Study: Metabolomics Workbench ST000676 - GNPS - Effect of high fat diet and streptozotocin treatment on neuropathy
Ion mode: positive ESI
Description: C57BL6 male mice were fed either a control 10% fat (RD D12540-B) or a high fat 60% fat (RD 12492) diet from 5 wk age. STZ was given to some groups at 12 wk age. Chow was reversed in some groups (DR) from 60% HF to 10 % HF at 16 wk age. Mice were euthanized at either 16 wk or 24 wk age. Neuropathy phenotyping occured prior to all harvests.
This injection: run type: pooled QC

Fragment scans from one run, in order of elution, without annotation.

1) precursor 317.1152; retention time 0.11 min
#mass/charge | INTENSITY
59.0615 | 3.4
88.1111 | 2.7
98.9777 | 7.3
196.9495 | 3.5
197.0981 | 3.5
214.9570 | 2.5
216.9483 | 2.5
239.0929 | 2.3
254.2542 | 1.9
256.9643 | 63.6
257.1522 | 2.7
257.9695 | 4.3
258.0550 | 2.4
258.2530 | 4.0
264.2360 | 2.2
274.9829 | 2.2
276.0573 | 2.2
282.2491 | 3.8
300.1867 | 3.6
300.2486 | 2.9
300.2667 | 4.4
317.1158 | 100.0

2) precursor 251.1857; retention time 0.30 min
#mass/charge | INTENSITY
59.0491 | 4.8
59.0595 | 3.2
77.0359 | 2.4
102.1238 | 2.1
113.9439 | 2.6
117.0860 | 2.4
121.0239 | 8.0
128.9522 | 5.1
149.0176 | 100.0
149.0534 | 3.0
166.9423 | 2.2
177.0495 | 22.4
205.0800 | 8.4
205.1156 | 3.5
232.9604 | 2.1
233.1106 | 9.0
234.1360 | 2.1

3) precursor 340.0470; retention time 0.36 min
#mass/charge | INTENSITY
71.0384 | 9.3
73.0363 | 5.0
88.0630 | 11.9
90.0622 | 7.7
105.0883 | 4.3
107.0836 | 3.3
124.0435 | 2.7
141.0651 | 2.8
143.0652 | 3.4
177.0429 | 34.6
179.0391 | 100.0
181.0361 | 32.6
194.0683 | 2.3
196.0683 | 5.8
198.0650 | 2.8
230.0436 | 4.0
232.0430 | 7.1
234.0400 | 6.7
285.0462 | 6.0
287.0454 | 19.6
340.0458 | 9.1

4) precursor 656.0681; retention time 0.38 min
#mass/charge | INTENSITY
112.8943 | 70.7
114.8931 | 48.4
136.9374 | 45.2
201.9318 | 27.0
207.9894 | 23.9
246.7850 | 23.9
268.8312 | 55.9
270.8264 | 63.1
272.8242 | 23.0
292.8760 | 100.0
294.8751 | 94.6
295.8778 | 30.6
300.9524 | 26.4
318.7218 | 24.3
320.7174 | 36.6
459.8875 | 25.2
475.8448 | 28.0
498.7032 | 31.0
500.6900 | 32.3
557.7493 | 27.1
557.8689 | 57.1
595.8165 | 33.9

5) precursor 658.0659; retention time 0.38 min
#mass/charge | INTENSITY
112.8942 | 64.7
114.8923 | 39.8
136.9401 | 39.3
201.9317 | 25.7
208.0133 | 28.1
218.9421 | 20.6
234.9216 | 21.1
268.8313 | 25.5
270.8336 | 44.7
292.8755 | 100.0
294.8702 | 49.3
296.8774 | 24.6
308.8478 | 30.0
316.9181 | 24.3
332.8973 | 24.5
334.6923 | 20.6
379.9142 | 19.9
462.0135 | 25.4
502.6983 | 20.4
559.7860 | 26.9
559.8260 | 20.1
560.6782 | 20.3

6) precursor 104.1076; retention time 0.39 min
#mass/charge | INTENSITY
58.0662 | 50.9
59.0733 | 5.9
60.0816 | 72.0
104.1049 | 100.0

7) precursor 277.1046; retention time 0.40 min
#mass/charge | INTENSITY
112.8956 | 100.0
136.9393 | 6.1
277.1038 | 63.6

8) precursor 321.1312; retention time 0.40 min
#mass/charge | INTENSITY
112.8954 | 6.0
114.8926 | 2.7
136.9414 | 2.0
138.9375 | 14.0
139.9459 | 0.6
140.9348 | 6.0
186.8242 | 0.7
188.8239 | 1.1
220.9415 | 6.0
222.8973 | 0.9
222.9396 | 4.8
222.9872 | 11.9
223.0246 | 1.2
236.9188 | 1.1
238.8721 | 0.9
238.9152 | 4.5
244.7878 | 1.2
246.7820 | 2.7
321.1303 | 100.0

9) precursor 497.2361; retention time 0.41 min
#mass/charge | INTENSITY
136.9397 | 96.3
218.9427 | 68.0
234.9175 | 48.7
300.9465 | 32.4
316.9214 | 100.0
332.8942 | 23.7
398.9232 | 37.1
414.9006 | 8.3
497.2357 | 82.1

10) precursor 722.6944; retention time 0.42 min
#mass/charge | INTENSITY
136.9384 | 21.8
210.8704 | 13.4
234.9188 | 37.9
292.8754 | 31.1
294.8723 | 26.5
308.8563 | 12.4
310.8545 | 12.4
316.9154 | 23.2
332.8954 | 39.7
346.9308 | 18.0
444.7386 | 14.8
496.8958 | 18.1
526.7289 | 18.3
526.9127 | 14.0
542.7144 | 17.0
542.8793 | 13.9
566.7355 | 14.2
624.7307 | 22.0
624.8763 | 25.9
624.9094 | 16.9
644.7422 | 12.4
722.6918 | 100.0

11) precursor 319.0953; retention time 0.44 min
#mass/charge | INTENSITY
94.9288 | 1.1
122.9244 | 1.3
136.9393 | 23.5
138.9376 | 34.6
218.9429 | 9.9
220.9020 | 2.5
220.9408 | 20.3
234.9175 | 3.3
236.9151 | 11.8
274.9124 | 2.1
319.0960 | 100.0

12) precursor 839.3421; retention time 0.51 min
#mass/charge | INTENSITY
425.1375 | 59.6
453.1684 | 100.0
839.3437 | 15.3

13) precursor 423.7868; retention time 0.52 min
#mass/charge | INTENSITY
112.9017 | 27.3
241.9900 | 40.0
325.1546 | 11.6
326.2130 | 23.2
361.8917 | 12.2
378.2718 | 100.0

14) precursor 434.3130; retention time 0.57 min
#mass/charge | INTENSITY
107.0854 | 4.3
108.0885 | 2.7
119.0853 | 53.6
120.0888 | 35.8
121.0920 | 9.7
129.0534 | 2.3
135.0799 | 22.2
136.0834 | 15.7
137.0863 | 6.2
281.1382 | 3.4
282.1425 | 6.8
283.1444 | 10.9
399.2086 | 3.4
416.2168 | 6.3
417.2188 | 100.0
434.3142 | 3.7

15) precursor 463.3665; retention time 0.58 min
#mass/charge | INTENSITY
88.1124 | 19.7
376.2660 | 2.4
418.2271 | 0.9
461.8046 | 0.5
463.3659 | 100.0

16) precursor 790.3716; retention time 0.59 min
#mass/charge | INTENSITY
121.0656 | 2.2
267.1178 | 4.2
387.1798 | 37.0
404.2102 | 22.9
414.2151 | 90.2
415.2203 | 100.0
417.2257 | 2.1
432.2420 | 2.5
453.1626 | 4.7
454.1771 | 2.6
455.1677 | 2.1
605.5518 | 48.0
790.3735 | 6.4

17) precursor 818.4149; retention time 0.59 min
#mass/charge | INTENSITY
119.0854 | 9.9
135.0803 | 2.6
267.1233 | 2.0
281.1378 | 5.9
387.1815 | 28.2
404.2087 | 17.8
415.2135 | 100.0
432.2397 | 53.7
818.4181 | 33.0

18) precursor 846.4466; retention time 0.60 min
#mass/charge | INTENSITY
119.0854 | 12.9
135.0803 | 4.7
281.1392 | 11.0
295.1185 | 3.3
397.2022 | 3.5
415.2122 | 100.0
432.2391 | 49.7
846.4460 | 20.0

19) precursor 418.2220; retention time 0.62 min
#mass/charge | INTENSITY
105.0668 | 1.4
107.0871 | 1.1
119.0853 | 29.5
120.0881 | 35.5
121.0922 | 9.6
122.0961 | 1.9
129.0536 | 1.5
135.0799 | 3.5
136.0828 | 2.8
137.0895 | 2.7
201.1102 | 4.7
283.1496 | 1.6
284.1471 | 1.1
284.1620 | 1.3
327.1558 | 2.0
383.2141 | 1.6
400.2048 | 1.1
401.2089 | 7.8
401.2347 | 2.2
401.3002 | 1.3
401.3324 | 1.9
418.2213 | 100.0

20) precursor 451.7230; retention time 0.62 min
#mass/charge | INTENSITY
229.0070 | 44.2
321.1990 | 23.2
434.3473 | 13.5
435.1792 | 100.0

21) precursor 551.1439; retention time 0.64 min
#mass/charge | INTENSITY
453.1700 | 100.0
551.1437 | 14.6

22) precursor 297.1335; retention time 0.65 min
#mass/charge | INTENSITY
83.0469 | 2.5
105.0712 | 8.6
129.0489 | 3.4
133.0636 | 100.0
134.0713 | 2.7
135.0774 | 2.2
149.0209 | 32.4
150.0264 | 34.8
206.0923 | 5.5
279.1246 | 11.1
279.1745 | 2.3
279.2325 | 9.6
280.1591 | 13.1
280.1745 | 3.7
297.1337 | 65.1

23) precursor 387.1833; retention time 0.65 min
#mass/charge | INTENSITY
93.0703 | 1.5
105.0703 | 37.2
119.0490 | 1.6
121.0642 | 6.3
133.0645 | 1.7
147.0656 | 1.7
175.0137 | 19.8
201.1284 | 1.2
219.1362 | 1.3
227.0431 | 1.3
231.0751 | 2.8
267.1228 | 3.0
275.0663 | 6.6
281.1048 | 1.4
331.1312 | 56.9
369.2064 | 1.7
387.1889 | 100.0

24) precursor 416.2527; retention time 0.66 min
#mass/charge | INTENSITY
91.0545 | 2.7
107.0849 | 2.6
117.0702 | 2.5
119.0854 | 100.0
120.0885 | 67.4
133.0645 | 3.1
134.0675 | 2.0
135.0799 | 11.9
136.0837 | 7.3
281.1401 | 3.0
282.1419 | 5.1
296.1213 | 2.2
398.2061 | 3.0

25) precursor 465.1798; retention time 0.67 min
#mass/charge | INTENSITY
117.0115 | 2.0
119.0856 | 1.6
147.0192 | 2.4
175.0167 | 4.9
181.0248 | 2.0
227.0452 | 1.8
239.1439 | 1.6
259.0096 | 2.0
275.0683 | 2.5
321.0275 | 3.7
331.1314 | 28.4
369.1819 | 5.7
377.0883 | 13.3
387.1923 | 14.8
392.1064 | 1.8
392.1309 | 1.4
409.1155 | 13.2
416.2148 | 3.6
433.1549 | 31.7
447.1668 | 1.3
448.1733 | 7.9
465.1819 | 100.0

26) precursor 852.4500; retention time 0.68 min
#mass/charge | INTENSITY
437.1948 | 100.0
438.1990 | 94.6

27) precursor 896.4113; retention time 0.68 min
#mass/charge | INTENSITY
281.1407 | 2.0
387.1879 | 2.1
409.1190 | 3.2
415.2118 | 36.7
432.2402 | 19.8
433.1607 | 4.7
437.1931 | 4.0
453.1669 | 26.2
454.1734 | 22.1
456.1660 | 3.3
465.1804 | 100.0
481.1648 | 35.8
482.1487 | 6.0
482.1713 | 15.7
482.2075 | 53.9
896.4135 | 66.8

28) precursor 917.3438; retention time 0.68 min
#mass/charge | INTENSITY
453.1671 | 23.4
503.1368 | 100.0
917.3434 | 36.5

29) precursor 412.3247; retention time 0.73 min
#mass/charge | INTENSITY
88.1096 | 1.6
89.0609 | 10.0
119.0942 | 1.8
133.0877 | 11.5
157.1586 | 3.1
177.1131 | 9.4
201.1837 | 5.9
283.1730 | 26.6
395.1935 | 3.3
395.2997 | 75.7
412.3227 | 100.0

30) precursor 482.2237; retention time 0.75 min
#mass/charge | INTENSITY
175.0142 | 2.2
321.0307 | 2.1
331.1307 | 18.9
369.1794 | 2.6
377.0906 | 7.9
387.1956 | 15.8
409.1175 | 7.0
433.1546 | 27.0
465.1824 | 100.0
